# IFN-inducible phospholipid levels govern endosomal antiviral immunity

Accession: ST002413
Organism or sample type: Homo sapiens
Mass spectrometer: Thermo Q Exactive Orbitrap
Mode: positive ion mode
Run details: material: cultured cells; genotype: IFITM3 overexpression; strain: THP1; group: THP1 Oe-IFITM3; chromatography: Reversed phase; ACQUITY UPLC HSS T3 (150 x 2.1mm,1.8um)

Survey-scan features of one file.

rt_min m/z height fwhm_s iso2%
0.22 170.1542 3.4e5 7 -
0.82 608.0886 1.9e6 5 5
0.82 405.0092 1.4e6 6 3
0.82 584.0887 6.5e5 5 5
0.82 204.0866 5.0e5 5 -
0.82 181.0286 3.7e5 24 -
0.84 306.0753 1.2e6 6 -
0.84 277.1029 4.8e5 9 -
0.87 212.0429 1.9e6 8 -
0.87 489.1143 6.3e5 5 -
0.87 330.0727 5.8e5 8 -
0.87 447.0673 3.6e5 4 15
0.89 345.0867 7.3e7 5 3
0.89 613.1587 1.9e6 8 -
0.89 427.0949 1.8e6 6 7
0.89 324.0588 1.4e6 6 -
0.89 428.0364 1.4e6 6 3
0.89 276.1188 1.1e6 6 -
0.89 131.7298 6.2e5 5 -
0.89 290.0980 3.9e5 6 29
0.89 335.0736 3.6e5 6 -
0.90 308.0907 3.7e7 5 4
0.90 325.0429 1.7e6 6 2
0.90 364.0648 1.6e6 5 2
0.90 361.0815 7.8e5 5 -
0.90 179.0483 6.7e5 5 -
0.90 364.1167 6.4e5 5 6
0.90 225.2090 4.3e5 5 -
0.90 239.2246 3.6e5 5 -
0.92 348.0699 4.1e7 5 2
0.92 148.0603 3.2e7 5 1
0.92 134.0448 2.0e6 6 -
0.92 149.0637 1.9e6 5 -
0.92 136.0615 9.7e5 5 -
0.92 247.0576 4.9e5 5 -
0.92 233.0589 4.3e5 5 -
0.92 206.1022 4.1e5 5 -
0.92 129.6573 3.5e5 5 -
0.92 170.1540 5.8e5 38 -
0.92 242.6418 5.3e5 3 -
0.92 307.0836 4.3e5 10 -
0.94 258.1099 1.3e7 3 -
0.94 130.0499 8.2e6 6 -
0.94 139.0501 3.8e6 4 -
0.94 220.1178 1.7e6 4 -
0.94 159.0416 9.2e5 3 -
0.94 719.0573 5.3e5 3 -
0.94 332.1465 3.6e5 2 -
0.95 184.0732 1.0e8 3 1
0.95 147.0764 7.1e6 3 -
0.95 340.0469 1.6e6 7 -
0.97 132.0768 3.9e7 3 -
0.97 162.1124 5.8e6 3 -
0.97 370.0520 3.9e5 6 -
0.97 142.9480 7.3e6 3 -
0.97 206.0552 2.4e6 3 -
0.97 191.0402 1.8e6 3 -
0.99 220.9095 5.6e6 3 -
0.99 442.8742 3.8e6 3 -
0.99 444.8711 3.7e6 3 -
0.99 222.9065 3.7e6 3 -
0.99 176.0406 3.3e6 3 -
0.99 524.8775 2.8e6 3 -
0.99 526.8744 2.7e6 3 -
0.99 302.9125 2.5e6 3 -
0.99 302.8290 1.8e6 3 -
0.99 304.9095 1.7e6 3 -
0.99 154.0586 1.3e6 3 -
0.99 304.8261 1.1e6 3 -
0.99 280.0920 9.8e5 3 -
0.99 246.8676 9.4e5 3 -
0.99 136.0481 7.4e5 3 -
0.99 135.0028 4.3e5 3 -
1.00 244.9538 4.2e7 4 32
1.00 466.9187 8.1e6 3 -
1.00 384.9154 6.0e6 3 -
1.00 326.9568 5.9e6 4 -
1.00 548.9217 5.8e6 3 -
1.00 468.9156 5.0e6 3 -
1.00 630.9245 4.2e6 4 -
1.00 386.9124 3.8e6 3 -
1.00 550.9189 3.5e6 4 -
1.00 712.9270 3.4e6 3 -
1.00 632.9227 2.5e6 3 -
1.00 326.8734 2.3e6 4 -
1.00 606.8802 2.2e6 3 -
1.00 714.9252 2.2e6 3 -
1.00 608.8780 2.0e6 3 -
1.00 186.9119 2.0e6 11 -
1.00 328.9537 1.8e6 4 -
1.00 162.9508 1.7e6 4 -
1.00 230.9383 1.1e6 3 -
1.00 299.0090 9.9e5 4 -
1.00 394.9442 9.7e5 4 -
1.00 564.8958 8.6e5 3 -
1.00 160.0344 8.0e5 6 -
1.00 304.8918 7.8e5 3 -
1.00 328.8706 7.6e5 3 -
1.00 646.8988 6.6e5 3 -
1.00 164.9477 6.1e5 3 -
1.00 388.9090 5.9e5 3 -
1.00 204.9224 4.5e5 11 -
1.00 225.0344 4.0e5 7 -
1.02 490.9629 2.3e7 6 29
1.02 408.9598 1.9e7 4 29
1.02 572.9659 1.6e7 4 30
1.02 260.9278 4.4e6 6 -
1.02 794.9300 2.5e6 3 76
1.02 876.9328 2.4e6 3 53
1.02 262.9251 1.7e6 6 -
1.02 476.9474 1.4e6 4 -
1.02 958.9351 1.3e6 3 -
1.02 640.9532 1.2e6 4 -
1.02 558.9503 1.2e6 4 -
1.02 426.9308 1.2e6 5 -
1.02 728.9003 9.3e5 3 -
1.02 960.9347 8.3e5 3 -
1.02 1040.9384 8.3e5 3 -
1.02 806.9555 7.9e5 3 -
1.02 342.9307 7.6e5 5 -
1.02 550.9001 7.4e5 4 -
1.02 724.9516 7.3e5 3 -
1.02 810.9042 6.8e5 3 -
1.02 642.9486 6.3e5 3 -
1.02 543.9449 5.8e5 3 -
1.02 892.9057 5.6e5 3 -
1.02 648.8970 4.8e5 3 -
1.02 812.9026 4.7e5 3 -
1.02 478.9443 4.6e5 3 -
1.02 560.9474 4.5e5 3 -
1.02 186.9857 4.4e5 6 -
1.02 654.9686 1.4e7 4 32
1.02 736.9714 1.0e7 4 32
1.02 818.9742 8.2e6 4 33
1.02 900.9772 5.4e6 4 36
1.02 506.9370 3.5e6 5 43
1.02 424.9337 3.0e6 5 -
1.02 982.9805 2.8e6 4 34
1.02 588.9398 2.7e6 5 -
1.02 670.9427 2.5e6 5 -
1.02 752.9452 2.1e6 4 -
1.02 834.9480 2.0e6 4 36
1.02 1064.9832 1.7e6 4 36
1.02 916.9507 1.4e6 4 -
1.02 722.9561 1.2e6 4 -
1.02 590.9384 1.1e6 4 -
1.02 804.9589 1.1e6 5 -
1.02 707.9920 1.0e6 4 -
1.02 1146.9865 1.0e6 3 -
1.02 672.9429 8.9e5 4 -
1.02 998.9539 8.6e5 3 -
1.02 789.9948 8.5e5 3 -
1.02 886.9618 8.5e5 4 74
1.02 625.9887 7.8e5 4 -
1.02 584.9472 6.2e5 4 -
1.02 625.9484 5.1e5 4 -
1.02 1148.9872 5.0e5 3 -
1.02 666.9484 5.0e5 4 -
1.02 1228.9899 4.8e5 3 -
1.02 276.9013 4.3e5 6 -
1.02 748.9533 3.7e5 5 -
1.02 586.0552 3.4e5 5 -
1.02 448.0151 3.4e5 5 -
1.04 433.0041 1.2e8 6 3
1.04 515.0072 1.0e8 6 3
1.04 597.0100 6.2e7 6 4
1.04 679.0127 4.4e7 6 5
1.04 761.0156 3.1e7 6 4
1.04 843.0185 2.2e7 6 6
1.04 254.9825 9.3e6 9 -
1.04 1007.0246 8.2e6 6 8
1.04 500.9915 7.7e6 7 -
1.04 418.9884 7.0e6 7 -
1.04 336.9854 2.1e6 7 -
1.04 1171.0313 1.9e6 5 -
1.04 555.9669 1.4e6 6 -
1.04 802.0173 1.3e6 5 -
1.04 172.9796 1.3e6 9 -
1.04 810.0043 9.8e5 5 -
1.04 754.9437 8.5e5 5 -
1.04 637.9701 8.1e5 5 -
1.04 638.0110 7.4e5 5 -
1.04 728.0005 7.0e5 5 -
1.04 966.0221 6.5e5 3 -
1.04 756.9806 6.3e5 3 -
1.04 871.9975 5.7e5 3 -
1.04 715.9794 5.5e5 3 -
1.04 838.9836 5.4e5 3 -
1.04 720.5154 5.3e5 4 -
1.04 974.0113 4.9e5 3 -
1.04 961.9865 4.8e5 4 -
1.04 674.9764 4.5e5 3 -
1.04 879.9849 4.5e5 3 -
1.04 1080.9559 4.4e5 3 -
1.04 1000.9510 4.2e5 3 -
1.04 633.9762 4.0e5 5 -
1.04 530.0176 3.6e5 4 -
1.04 995.0065 3.6e5 3 -
1.04 920.9863 3.6e5 5 -
1.04 597.4695 3.6e5 6 -
